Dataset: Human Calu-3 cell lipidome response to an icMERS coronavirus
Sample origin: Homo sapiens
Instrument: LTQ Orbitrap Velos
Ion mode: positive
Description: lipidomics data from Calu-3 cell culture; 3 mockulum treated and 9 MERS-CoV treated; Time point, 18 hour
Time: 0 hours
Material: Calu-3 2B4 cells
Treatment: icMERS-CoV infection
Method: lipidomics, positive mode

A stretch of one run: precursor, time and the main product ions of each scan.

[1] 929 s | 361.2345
{"Mz": [135.1456, 163.0745, 239.2118, 249.1658, 259.1646, 300.9233, 302.1334, 315.3326, 319.1611, 325.3900, 329.2076, 333.2638, 343.3266, 344.2935],
 "i": [9, 7, 8, 8, 17, 15, 8, 9, 9, 11, 8, 12, 100, 13]}

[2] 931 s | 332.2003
{"Mz": [150.0764, 212.1775, 244.1592, 248.1105, 255.1055, 272.1906, 273.0542, 274.2442, 290.1833, 297.2383, 300.1889, 309.2759, 314.2267, 315.1722],
 "i": [15, 12, 31, 21, 14, 32, 12, 23, 22, 25, 16, 13, 89, 100]}

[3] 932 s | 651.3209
{"Mz": [238.2504, 337.2285, 426.8036, 439.4401, 490.1406, 530.3731, 566.3447, 575.3634, 591.5319, 592.9349, 593.7573, 622.0269, 633.4535, 634.2482],
 "i": [11, 21, 15, 14, 10, 11, 100, 23, 58, 19, 13, 10, 65, 45]}

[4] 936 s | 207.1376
{"Mz": [85.0451, 91.0658, 123.1453, 129.0232, 135.0634, 147.1336, 149.1182, 151.1161, 161.1395, 163.1739, 165.1504, 166.0034, 179.1360, 189.1366],
 "i": [7, 44, 10, 100, 6, 7, 17, 24, 14, 15, 22, 14, 12, 38]}

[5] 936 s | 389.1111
{"Mz": [121.0999, 128.9534, 129.9225, 151.9426, 163.1485, 179.9156, 185.9440, 236.2386, 241.0086, 267.1901, 353.8671, 371.2961],
 "i": [48, 67, 45, 44, 53, 44, 48, 46, 41, 47, 49, 100]}

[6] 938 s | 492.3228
{"Mz": [393.2174, 405.3546, 474.3352, 475.2994, 476.1678, 483.9943],
 "i": [4, 4, 24, 100, 7, 17]}

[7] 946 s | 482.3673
{"Mz": [184.0474, 227.1803, 464.4002, 465.4161],
 "i": [10, 14, 12, 100]}

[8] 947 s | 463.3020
{"Mz": [94.1092, 110.1072, 157.1162, 201.9718, 282.2806, 283.2811, 303.1817, 375.2538, 376.2563, 395.4223, 420.1093, 463.3026],
 "i": [4, 4, 4, 4, 8, 12, 19, 15, 4, 4, 3, 100]}

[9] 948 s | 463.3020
{"Mz": [209.1986, 403.4320, 405.2680, 407.4920, 419.3362, 427.4998, 444.5190, 445.3993, 446.3240, 455.0384],
 "i": [4, 14, 100, 5, 5, 4, 5, 62, 21, 18]}

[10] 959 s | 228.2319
{"Mz": [88.0846, 127.9849, 130.0075, 154.0584, 158.0938, 168.2000, 170.1776, 172.2107, 183.2011, 186.9544, 192.2137, 193.2397, 210.1250, 211.2286],
 "i": [10, 17, 8, 9, 8, 10, 19, 19, 16, 7, 13, 20, 100, 57]}

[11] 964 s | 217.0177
{"Mz": [95.0785, 109.0689, 111.1077, 129.1320, 135.0280, 155.0530, 157.0054, 173.0339, 173.9622, 176.0435, 189.1461, 199.0572, 199.8374],
 "i": [14, 11, 6, 21, 6, 50, 26, 100, 11, 28, 8, 93, 7]}

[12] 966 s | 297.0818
{"Mz": [140.9404, 181.1212, 205.1861, 219.0937, 251.2412, 261.2714, 279.2340, 280.9647],
 "i": [4, 11, 8, 66, 9, 8, 99, 100]}

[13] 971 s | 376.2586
{"Mz": [259.1273, 260.1432, 274.1166, 275.1197, 291.1463, 292.1541, 293.2101, 294.1409, 302.0831, 317.2156, 318.2528, 319.2170, 358.2260, 359.2011],
 "i": [18, 32, 52, 67, 65, 100, 42, 6, 23, 11, 37, 23, 52, 15]}

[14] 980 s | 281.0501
{"Mz": [96.9956, 104.9291, 122.9801, 179.0430, 223.1613, 235.1463, 239.1452, 245.1572, 246.2591, 263.1967, 264.2216],
 "i": [4, 4, 6, 4, 8, 7, 4, 33, 7, 100, 25]}

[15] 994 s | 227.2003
{"Mz": [127.1215, 143.0978, 149.0705, 153.1178, 164.9146, 167.0728, 168.9988, 181.1127, 185.1407, 191.0677, 209.0867, 210.1458],
 "i": [4, 7, 6, 6, 5, 13, 10, 13, 7, 33, 100, 7]}

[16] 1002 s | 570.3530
{"Mz": [183.9853, 227.1346, 509.2219, 510.2422, 552.4058, 553.4541],
 "i": [100, 4, 32, 5, 89, 51]}

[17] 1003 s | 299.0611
{"Mz": [134.9895, 149.1185, 199.0420, 215.0262, 239.0754, 253.2274, 257.2124, 263.2474, 264.2764, 270.2726, 271.2941, 281.2428, 282.2691, 283.0362],
 "i": [9, 7, 10, 6, 6, 7, 10, 15, 5, 50, 26, 56, 20, 100]}

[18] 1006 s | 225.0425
{"Mz": [123.1456, 137.1414, 141.0272, 151.1362, 155.1249, 165.0445, 169.0839, 179.1889, 182.9914, 197.0738, 207.0787, 208.1399, 208.9812, 210.9800],
 "i": [6, 6, 6, 6, 5, 10, 8, 11, 8, 5, 100, 15, 95, 10]}

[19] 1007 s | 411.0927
{"Mz": [149.1187, 217.0914, 279.2568, 299.3574, 337.2926, 351.2270, 354.3050, 355.3744, 369.3700, 392.3294, 393.3474, 394.4126, 395.4514, 396.4417],
 "i": [12, 29, 9, 18, 11, 19, 57, 25, 8, 76, 100, 11, 23, 9]}

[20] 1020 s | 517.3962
{"Mz": [363.2744, 388.2822, 431.3365, 461.3346, 487.3989, 517.3971],
 "i": [11, 8, 100, 9, 10, 92]}

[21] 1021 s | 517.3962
{"Mz": [362.3305, 363.3388, 364.3486, 390.3588, 431.4064, 461.4174, 487.4867, 499.4066],
 "i": [7, 6, 23, 5, 100, 20, 41, 5]}

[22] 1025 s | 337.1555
{"Mz": [108.9739, 121.0625, 179.1711, 191.1257, 209.0692, 223.1846, 259.1971, 277.0799, 279.2206, 281.1835, 291.2569, 295.2446, 301.3417, 319.2682],
 "i": [6, 6, 8, 12, 7, 9, 7, 12, 6, 8, 12, 8, 16, 100]}

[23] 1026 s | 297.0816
{"Mz": [95.0894, 109.1150, 123.0626, 137.0420, 151.1675, 165.1503, 179.1728, 191.0601, 193.0995, 219.1122, 261.2063, 279.2010, 280.2317, 281.0274],
 "i": [6, 9, 10, 16, 25, 11, 9, 9, 32, 30, 39, 100, 9, 77]}

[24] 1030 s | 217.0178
{"Mz": [57.0526, 111.0087, 114.0451, 119.1342, 128.9870, 155.0059, 157.0721, 161.1388, 173.0625, 175.0323, 175.9683, 189.1640, 194.0865, 199.1375],
 "i": [9, 11, 9, 9, 23, 65, 94, 38, 56, 52, 100, 39, 12, 67]}

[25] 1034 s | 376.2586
{"Mz": [149.0481, 209.1908, 289.3631, 291.1771, 293.1561, 294.2646, 302.2020, 303.2424, 319.1125, 320.2647, 327.1322, 340.3788, 358.2388, 359.2564],
 "i": [11, 12, 12, 7, 69, 13, 25, 11, 15, 18, 8, 8, 100, 45]}

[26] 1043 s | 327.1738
{"Mz": [104.9975, 133.0950, 169.0323, 183.0661, 205.0703, 207.0661, 225.1312, 249.0439, 250.9419, 267.1601, 284.2733, 285.2377, 309.1948, 310.2805],
 "i": [4, 6, 4, 4, 5, 100, 7, 9, 27, 9, 17, 6, 41, 5]}

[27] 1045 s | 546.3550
{"Mz": [183.9869, 441.3246, 485.2319, 486.2468, 528.3650, 529.3786],
 "i": [96, 4, 29, 7, 91, 100]}

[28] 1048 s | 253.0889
{"Mz": [97.1323, 111.0675, 123.0660, 125.1335, 137.0722, 151.1313, 179.1032, 193.0930, 195.0304, 207.1948, 211.0108, 217.1512, 235.1870, 236.1167],
 "i": [11, 8, 15, 7, 10, 17, 7, 16, 18, 21, 17, 9, 100, 9]}

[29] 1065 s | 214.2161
{"Mz": [116.0068, 141.0003, 158.0272, 160.0265, 179.1393, 191.0240, 201.0201, 214.2167],
 "i": [1, 1, 1, 1, 1, 2, 1, 100]}

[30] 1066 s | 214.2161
{"Mz": [88.0880, 127.9830, 135.9993, 156.2008, 158.0571, 168.1662, 171.1155, 172.0416, 173.0121, 178.0934, 179.1150, 186.2156, 196.0966, 197.1975],
 "i": [10, 10, 8, 15, 54, 8, 19, 28, 16, 8, 20, 29, 100, 53]}

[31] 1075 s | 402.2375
{"Mz": [283.2904, 314.3225, 318.2375, 319.6603, 321.0462, 342.2346, 342.9282, 344.1677, 345.2543, 347.2478, 367.3660, 383.3222, 384.3502, 385.2329],
 "i": [51, 9, 34, 12, 9, 31, 10, 9, 20, 20, 15, 26, 100, 24]}

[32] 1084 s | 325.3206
{"Mz": [123.0518, 197.1316, 205.1910, 223.1967, 265.0545, 267.2555, 269.2412, 279.2461, 283.2946, 284.2962, 289.2513, 298.3329, 307.2782, 308.2822],
 "i": [7, 6, 6, 6, 9, 11, 10, 10, 6, 24, 13, 21, 100, 12]}

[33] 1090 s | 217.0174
{"Mz": [95.0986, 111.0913, 128.8938, 149.0682, 155.0327, 157.1039, 158.0254, 161.1086, 173.0340, 175.1101, 175.9894, 189.2262, 199.1220, 200.1143],
 "i": [7, 9, 7, 7, 69, 91, 10, 22, 70, 35, 53, 16, 100, 7]}

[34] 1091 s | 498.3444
{"Mz": [183.9973, 185.0110, 185.9959, 480.4089, 481.4102],
 "i": [64, 30, 28, 100, 9]}

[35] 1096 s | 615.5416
{"Mz": [364.2620, 460.4359, 476.4104, 477.4829, 502.4175, 503.4425, 504.4372, 598.4423],
 "i": [4, 8, 35, 8, 9, 100, 19, 5]}

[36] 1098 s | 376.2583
{"Mz": [292.1579, 293.2547, 294.2687, 302.2517, 316.3225, 318.1942, 319.2442, 320.3931, 331.2619, 332.2792, 340.2925, 341.2219, 358.3755, 359.2553],
 "i": [11, 73, 7, 23, 7, 7, 10, 14, 8, 14, 7, 9, 100, 31]}

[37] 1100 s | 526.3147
{"Mz": [341.3150, 385.3997, 421.3661, 463.4077, 468.3654, 483.2996, 508.3625, 509.4589, 517.7620],
 "i": [27, 7, 7, 5, 4, 32, 100, 67, 5]}

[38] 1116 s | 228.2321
{"Mz": [85.0954, 128.1682, 150.9404, 153.0587, 167.9735, 168.9527, 170.1857, 172.1141, 182.2193, 186.1145, 192.1138, 193.2300, 210.1217, 211.1194],
 "i": [8, 30, 8, 9, 7, 12, 10, 8, 27, 15, 10, 47, 100, 52]}

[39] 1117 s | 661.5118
{"Mz": [140.1378, 474.5197, 508.4501, 518.4709, 522.4542, 548.6830, 549.4716, 556.5589, 575.6030, 587.6951, 603.5860, 614.7210, 629.6425, 643.5546],
 "i": [13, 33, 34, 14, 60, 14, 100, 16, 11, 11, 20, 13, 14, 18]}

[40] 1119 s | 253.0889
{"Mz": [59.0825, 111.1129, 123.1039, 137.1431, 151.1697, 155.1861, 193.1080, 195.0757, 197.2047, 207.1610, 211.0843, 217.1945, 235.1953, 236.2155],
 "i": [16, 7, 12, 7, 11, 9, 19, 31, 7, 17, 28, 14, 100, 9]}

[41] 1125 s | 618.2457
{"Mz": [225.9744, 306.1086, 476.5017, 477.5208, 478.4404, 479.4324, 503.4447, 504.5086, 505.4664, 506.5532, 558.5243, 559.5593, 600.2581, 601.5096],
 "i": [92, 34, 37, 19, 100, 11, 15, 54, 83, 9, 49, 15, 76, 18]}

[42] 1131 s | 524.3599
{"Mz": [184.0734, 185.0771, 186.0779, 524.3622],
 "i": [100, 32, 23, 5]}

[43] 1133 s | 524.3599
{"Mz": [184.0024, 185.0098, 186.0128, 339.2777, 506.3894],
 "i": [82, 34, 25, 4, 100]}

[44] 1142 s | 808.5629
{"Mz": [485.2477, 518.3987, 544.5826, 545.4803, 607.8547, 609.6235, 614.6548, 705.3559, 708.0568, 749.5765, 750.5681, 778.7191, 790.4933, 791.6240],
 "i": [18, 29, 37, 18, 24, 21, 25, 46, 32, 100, 23, 20, 92, 30]}

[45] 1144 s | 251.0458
{"Mz": [123.1093, 135.0774, 137.1191, 149.1615, 167.0590, 175.0818, 177.1915, 191.0996, 193.1982, 195.1727, 209.1552, 215.1628, 233.1898, 244.2234],
 "i": [17, 10, 5, 8, 10, 11, 5, 10, 8, 8, 5, 7, 100, 5]}

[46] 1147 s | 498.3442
{"Mz": [104.0272, 183.9973, 185.0139, 186.0097, 478.3739, 479.4045, 480.3690],
 "i": [8, 29, 11, 6, 4, 41, 100]}

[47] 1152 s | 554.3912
{"Mz": [314.1452, 413.3478, 467.4940, 494.3797, 495.5785, 496.4257, 518.5189, 519.5770, 524.2124, 536.4933, 537.5010, 540.6984, 546.0277],
 "i": [7, 23, 5, 9, 16, 100, 4, 9, 5, 40, 24, 7, 13]}

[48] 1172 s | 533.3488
{"Mz": [451.1566, 459.2970, 472.0961, 473.4095, 474.5036, 475.4400, 477.3136, 487.2126, 489.3640, 491.6017, 514.6825, 515.4721, 516.3998, 525.1263],
 "i": [17, 17, 18, 51, 23, 45, 54, 30, 16, 17, 26, 100, 30, 41]}

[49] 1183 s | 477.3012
{"Mz": [314.2773, 364.1756, 365.1777, 416.2251, 421.2419, 433.2318, 434.2361],
 "i": [5, 13, 24, 12, 6, 18, 100]}

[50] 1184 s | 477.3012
{"Mz": [341.2961, 364.2585, 365.2148, 415.3103, 416.2311, 417.3699, 419.2783, 420.2487, 421.2221, 433.3596, 434.2820, 459.3494, 460.3505],
 "i": [5, 7, 12, 5, 24, 4, 28, 30, 100, 5, 21, 23, 8]}

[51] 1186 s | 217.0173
{"Mz": [95.0590, 111.0146, 115.0124, 129.0650, 154.9763, 157.0709, 157.9608, 159.0773, 161.0583, 173.0639, 175.1084, 175.9514, 189.1271, 199.1083],
 "i": [9, 16, 9, 11, 63, 94, 16, 11, 12, 68, 24, 80, 14, 100]}

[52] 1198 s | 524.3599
{"Mz": [183.9986, 184.9996, 186.0744, 463.3623, 506.4100],
 "i": [17, 7, 5, 14, 100]}

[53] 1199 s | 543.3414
{"Mz": [215.0810, 283.2870, 296.0448, 349.2402, 425.2630, 467.5076, 483.2504, 485.3104, 507.1591, 508.4006, 525.4017, 526.4370, 534.2784, 535.0621],
 "i": [25, 51, 15, 15, 13, 19, 28, 100, 19, 14, 87, 31, 13, 98]}

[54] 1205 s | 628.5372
{"Mz": [460.4123, 583.5172, 628.5381],
 "i": [27, 100, 24]}

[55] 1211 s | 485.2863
{"Mz": [132.9726, 146.9183, 169.0593, 187.1251, 285.1927, 333.2202, 335.2301, 339.2776, 351.1680, 361.3257, 425.0396, 467.3025, 468.3759, 485.2803],
 "i": [53, 12, 7, 4, 4, 6, 4, 9, 21, 4, 4, 20, 4, 100]}

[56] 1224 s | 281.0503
{"Mz": [97.1046, 111.0669, 123.0495, 165.0814, 179.1477, 206.1271, 207.1877, 221.1736, 235.2520, 245.2068, 246.2025, 262.2887, 263.2248, 264.2384],
 "i": [5, 6, 5, 7, 7, 5, 4, 5, 6, 35, 16, 9, 100, 32]}

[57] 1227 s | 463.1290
{"Mz": [255.1533, 308.3028, 309.3296, 341.2353, 361.2225, 402.7961, 403.4641, 405.1442, 417.2759, 419.3248, 420.3223, 444.4017, 445.3519, 446.1383],
 "i": [16, 8, 6, 9, 6, 9, 15, 15, 7, 11, 17, 42, 100, 23]}

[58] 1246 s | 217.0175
{"Mz": [95.0469, 111.1087, 135.1750, 147.1054, 155.0570, 157.0594, 158.0177, 161.0698, 173.0961, 175.1122, 175.9629, 189.1690, 199.0930, 199.9800],
 "i": [12, 10, 12, 9, 52, 92, 11, 14, 56, 23, 79, 16, 100, 8]}

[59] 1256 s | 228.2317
{"Mz": [59.9638, 88.0571, 109.0750, 113.9957, 128.1047, 154.1549, 168.0786, 169.0034, 175.2151, 182.0936, 192.2062, 193.1203, 210.0913, 211.1529],
 "i": [7, 10, 13, 8, 33, 17, 21, 12, 10, 8, 20, 69, 77, 100]}

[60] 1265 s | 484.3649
{"Mz": [104.0081, 105.0252, 106.0840, 424.3093, 466.3887, 467.3549],
 "i": [100, 40, 7, 5, 20, 29]}

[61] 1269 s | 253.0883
{"Mz": [59.0706, 95.1147, 109.0680, 137.1738, 151.1655, 193.0356, 195.0996, 196.1700, 197.2321, 207.2347, 211.0738, 217.2276, 235.1521, 236.2584],
 "i": [13, 11, 15, 12, 16, 22, 27, 13, 13, 9, 45, 17, 100, 9]}

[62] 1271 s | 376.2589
{"Mz": [149.1825, 246.2240, 247.0835, 293.1943, 294.2021, 302.2087, 316.1990, 317.2206, 319.2557, 321.3683, 348.3591, 358.3041, 359.2574, 360.1913],
 "i": [6, 9, 100, 45, 21, 10, 8, 8, 8, 7, 11, 88, 60, 7]}

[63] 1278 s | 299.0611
{"Mz": [95.0846, 97.1001, 109.1011, 120.8583, 218.0667, 229.1592, 242.0510, 243.1768, 257.1893, 280.2984],
 "i": [78, 74, 88, 55, 51, 100, 58, 52, 61, 86]}

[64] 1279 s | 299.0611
{"Mz": [143.0805, 199.1263, 201.1177, 225.1933, 239.1389, 240.1170, 241.2104, 253.1004, 257.0858, 264.2214, 267.2189, 280.2819, 281.2148, 283.0589],
 "i": [7, 13, 7, 6, 14, 6, 7, 23, 8, 7, 7, 10, 100, 46]}

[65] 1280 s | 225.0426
{"Mz": [109.1354, 111.0457, 123.1459, 125.1102, 151.0690, 164.9912, 179.1237, 184.0858, 189.1655, 197.1763, 207.1326, 208.2534, 209.0389, 211.1269],
 "i": [6, 8, 7, 6, 10, 12, 18, 5, 6, 5, 100, 24, 62, 5]}

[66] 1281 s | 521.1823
{"Mz": [327.2527, 349.3409, 447.3271, 459.5486, 461.3755, 462.4894, 463.5020, 476.4636, 485.4532, 489.4125, 502.7944, 503.4516, 504.4622, 512.9492],
 "i": [12, 27, 11, 10, 28, 24, 15, 12, 13, 19, 42, 100, 31, 13]}

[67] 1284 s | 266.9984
{"Mz": [95.1123, 97.0756, 109.0581, 111.0756, 123.0708, 137.0263, 165.1933, 169.0901, 211.1219, 221.1870, 225.1589, 231.2640, 248.2268, 249.2042],
 "i": [9, 9, 18, 9, 15, 14, 12, 15, 10, 9, 8, 16, 17, 100]}

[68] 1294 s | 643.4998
{"Mz": [377.2539, 445.3163, 475.3142, 489.3787, 501.3793, 531.3765, 557.4404, 643.5018],
 "i": [4, 23, 4, 10, 2, 44, 12, 100]}

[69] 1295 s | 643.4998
{"Mz": [378.3058, 445.4202, 475.4003, 489.4831, 531.4594, 557.5431],
 "i": [5, 16, 4, 5, 100, 18]}

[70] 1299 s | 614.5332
{"Mz": [140.0598, 460.3926, 475.4010, 476.4639, 501.4377, 502.4352, 503.4896, 597.4974, 614.5264],
 "i": [5, 11, 100, 7, 8, 90, 22, 9, 35]}

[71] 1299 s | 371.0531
{"Mz": [116.9680, 195.0362, 266.9991, 268.9501, 285.0099, 310.9965, 355.0699],
 "i": [23, 100, 24, 8, 35, 5, 20]}

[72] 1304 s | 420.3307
{"Mz": [171.1227, 266.2964, 403.3139],
 "i": [54, 71, 100]}

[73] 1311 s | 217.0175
{"Mz": [111.0169, 129.0432, 132.9815, 135.0784, 155.0520, 157.0283, 157.9431, 161.0172, 173.0524, 175.1792, 175.9324, 189.0966, 194.0342, 199.0900],
 "i": [6, 4, 6, 11, 42, 100, 21, 14, 54, 6, 34, 12, 8, 73]}

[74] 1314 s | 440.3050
{"Mz": [266.2842, 267.2878, 268.2909, 284.2947, 285.2984, 286.3013, 365.2667, 366.2671, 420.2845, 422.2933, 440.3038],
 "i": [65, 33, 88, 29, 20, 56, 5, 21, 4, 75, 100]}

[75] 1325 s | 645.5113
{"Mz": [154.1227, 443.3357, 461.4152, 475.3989, 490.3837, 533.3846, 542.4530, 555.4612, 584.5201, 628.5143, 645.5105],
 "i": [12, 8, 6, 21, 5, 14, 12, 100, 21, 10, 83]}

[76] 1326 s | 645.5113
{"Mz": [475.4196, 490.4546, 532.4204, 533.4139, 555.4799, 584.5294, 599.4850, 627.6000, 628.5541],
 "i": [13, 7, 11, 33, 40, 16, 6, 6, 100]}

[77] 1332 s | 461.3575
{"Mz": [119.8485, 140.0335, 269.3212, 313.2563, 373.3471, 374.3458, 419.2505, 443.3509, 444.3508, 446.4421, 461.3620],
 "i": [4, 4, 5, 4, 8, 6, 56, 7, 11, 3, 100]}

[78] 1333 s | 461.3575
{"Mz": [349.3082, 351.4269, 374.4080, 377.3668, 388.3793, 401.3012, 402.4481, 403.4256, 405.3129, 419.3447, 443.4582, 444.4475, 445.3513, 454.3722],
 "i": [21, 11, 21, 13, 10, 32, 13, 9, 25, 44, 21, 96, 100, 9]}

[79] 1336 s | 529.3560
{"Mz": [121.9558, 123.0933, 408.3510, 409.3725, 447.3245, 471.3604, 512.4269, 513.4250],
 "i": [22, 7, 24, 88, 7, 100, 11, 10]}

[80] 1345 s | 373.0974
{"Mz": [109.1011, 128.9531, 135.0785, 149.0602, 196.0391, 197.0422, 246.9625, 267.9975, 268.9963, 283.2632, 285.0078, 286.0118, 287.0068, 357.0676],
 "i": [6, 6, 5, 10, 7, 7, 9, 6, 27, 37, 10, 7, 39, 100]}

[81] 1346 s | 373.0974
{"Mz": [283.3076, 355.4001, 356.2539, 357.1223],
 "i": [13, 17, 6, 100]}

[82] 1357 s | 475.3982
{"Mz": [321.2943, 363.3340, 364.3002, 403.3894, 419.2688, 460.4287],
 "i": [25, 100, 5, 7, 6, 17]}

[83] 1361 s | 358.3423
{"Mz": [95.0856, 245.8595, 254.2842, 266.7515, 284.2941, 291.9617, 302.1956, 305.7564, 312.2747, 312.3250, 329.1336, 331.1367, 340.3581, 341.2512],
 "i": [17, 18, 80, 20, 92, 18, 32, 17, 52, 32, 21, 23, 100, 40]}

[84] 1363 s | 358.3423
{"Mz": [210.0542, 262.2311, 270.1403, 284.2953, 298.2837, 299.3090, 301.1682, 302.2516, 303.2118, 313.3129, 340.4205, 341.2635, 342.2451, 358.3446],
 "i": [6, 5, 5, 17, 19, 5, 5, 18, 15, 6, 100, 74, 7, 83]}

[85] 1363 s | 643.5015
{"Mz": [140.1070, 154.1226, 377.2526, 378.2609, 445.3158, 475.3138, 489.3781, 490.3858, 501.3789, 529.4448, 531.3753, 557.4402, 587.4375],
 "i": [18, 4, 10, 20, 100, 31, 13, 10, 16, 7, 29, 68, 7]}

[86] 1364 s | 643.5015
{"Mz": [378.2794, 445.3492, 460.4385, 475.3616, 488.4869, 490.4449, 501.4675, 516.4296, 531.4133, 557.4896, 570.5231, 587.4803, 613.5354, 625.5068],
 "i": [22, 13, 8, 20, 6, 38, 9, 6, 100, 87, 4, 20, 32, 8]}

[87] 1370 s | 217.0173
{"Mz": [115.0996, 129.0306, 147.1752, 155.0971, 157.0958, 157.9878, 161.1377, 173.0053, 175.1317, 175.9509, 189.1322, 199.1176],
 "i": [10, 7, 14, 62, 100, 6, 7, 75, 7, 41, 8, 74]}

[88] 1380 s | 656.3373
{"Mz": [357.1632, 372.2859, 533.2073, 571.1777, 596.4051, 598.4177, 611.0176, 611.6392, 613.4467, 620.4619, 626.4987, 637.6793, 638.6594, 639.4393],
 "i": [7, 5, 6, 9, 8, 6, 10, 18, 7, 6, 7, 6, 40, 100]}

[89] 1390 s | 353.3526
{"Mz": [137.1638, 151.1801, 193.1471, 265.2392, 279.2330, 293.2216, 297.2529, 311.1353, 317.3669, 325.3805, 326.4030, 335.3250, 336.3152, 353.3578],
 "i": [4, 5, 5, 5, 4, 5, 11, 5, 9, 5, 14, 88, 21, 100]}

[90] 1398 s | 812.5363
{"Mz": [207.8640, 605.7026, 627.5729, 715.6454, 725.5812, 795.6349],
 "i": [19, 14, 100, 7, 15, 6]}

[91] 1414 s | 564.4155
{"Mz": [480.3889, 481.4016, 508.3854, 509.3867, 546.3624, 547.3546],
 "i": [100, 19, 39, 9, 6, 7]}
